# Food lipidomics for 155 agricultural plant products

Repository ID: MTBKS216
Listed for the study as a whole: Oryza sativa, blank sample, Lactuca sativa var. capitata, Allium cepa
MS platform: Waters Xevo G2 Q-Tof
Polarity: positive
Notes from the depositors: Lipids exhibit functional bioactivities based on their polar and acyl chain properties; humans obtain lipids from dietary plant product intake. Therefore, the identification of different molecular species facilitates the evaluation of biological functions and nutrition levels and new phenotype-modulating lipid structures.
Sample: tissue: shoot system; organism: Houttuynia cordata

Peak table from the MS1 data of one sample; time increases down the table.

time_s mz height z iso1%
14 595.165 5.5e3 - -
14 393.057 1.5e4 - -
14 137.059 9.9e3 1 11
14 579.147 9.0e3 1 28
14 154.086 6.7e3 - -
14 377.080 5.5e3 - -
16 303.049 1.4e5 1 17
16 163.039 3.2e4 1 10
16 282.148 1.9e4 - -
16 465.100 1.8e4 1 23
16 355.100 1.4e4 1 16
16 328.153 9.3e3 - -
16 337.090 8.3e3 - -
16 268.132 7.2e3 - -
16 286.144 5.7e3 - -
16 147.044 5.2e3 - -
16 184.081 3.3e3 - -
18 282.112 2.9e4 - -
18 449.106 1.8e4 1 29
18 287.054 1.3e4 1 23
18 433.113 3.9e3 - -
21 256.097 4.0e3 1 17
21 247.132 2.5e3 - -
22 296.128 1.7e4 1 24
22 225.146 3.2e3 - -
23 240.101 4.3e4 - -
25 194.093 5.2e3 - -
25 308.091 4.7e3 1 15
26 315.084 7.8e3 - -
29 322.106 4.0e4 1 23
29 285.075 3.3e3 - -
31 280.097 3.6e3 1 19
32 310.143 4.3e4 1 25
33 193.122 1.1e4 1 15
37 238.086 4.9e3 - -
38 493.175 2.7e3 1 33
39 225.196 2.6e3 - -
42 135.116 2.8e3 - -
42 195.137 6.2e3 - -
45 218.154 2.6e3 - -
45 233.153 2.7e3 1 21
47 268.191 7.0e3 - -
47 269.199 4.1e3 - -
48 267.185 1.4e4 - -
49 434.260 2.8e3 - -
51 433.257 9.9e3 - -
51 235.205 4.0e3 - -
53 296.221 3.5e3 - -
53 227.163 5.5e3 - -
57 240.101 3.0e3 - -
60 452.319 2.6e3 - -
60 477.179 6.5e3 - -
63 417.262 6.0e3 - -
77 316.284 6.8e3 - -
77 279.158 4.5e3 1 15
77 205.085 3.0e3 - -
78 149.024 1.3e4 - -
78 334.237 5.2e3 1 29
82 183.174 1.0e4 - -
83 385.247 2.6e3 1 31
89 496.377 3.1e3 1 30
90 404.352 3.6e3 1 30
90 318.300 9.5e3 1 24
90 346.237 3.0e3 1 19
92 409.273 3.5e3 1 23
96 583.413 8.2e3 1 45
102 312.253 3.3e3 1 25
102 409.272 4.0e3 1 35
104 618.424 3.3e3 - -
107 432.346 5.1e3 - -
108 487.296 5.6e3 1 33
108 545.347 2.7e3 1 41
109 504.322 1.0e4 1 31
110 228.233 7.6e3 1 19
110 228.231 7.4e3 1 19
113 618.428 3.7e3 1 43
117 464.387 9.3e3 1 42
119 462.263 8.6e3 1 38
119 393.277 5.3e3 1 32
119 375.268 2.6e3 - -
122 618.425 3.9e3 - -
122 619.432 3.5e3 1 43
126 1009.809 3.1e3 1 18
126 1009.562 3.1e3 2 82
129 361.309 2.7e3 1 28
130 566.380 2.0e5 1 32
131 302.247 4.4e3 - -
134 460.380 2.5e3 1 21
135 618.426 4.3e3 1 54
137 256.264 2.6e3 - -
138 315.253 2.9e4 1 21
138 241.180 2.6e3 - -
138 474.392 3.4e3 1 22
139 508.377 3.9e3 - -
140 593.273 9.5e3 1 36
140 476.278 3.4e3 1 28
141 274.217 7.0e3 1 16
142 256.264 1.6e4 1 21
145 619.432 2.9e3 1 29
146 303.268 3.4e3 - -
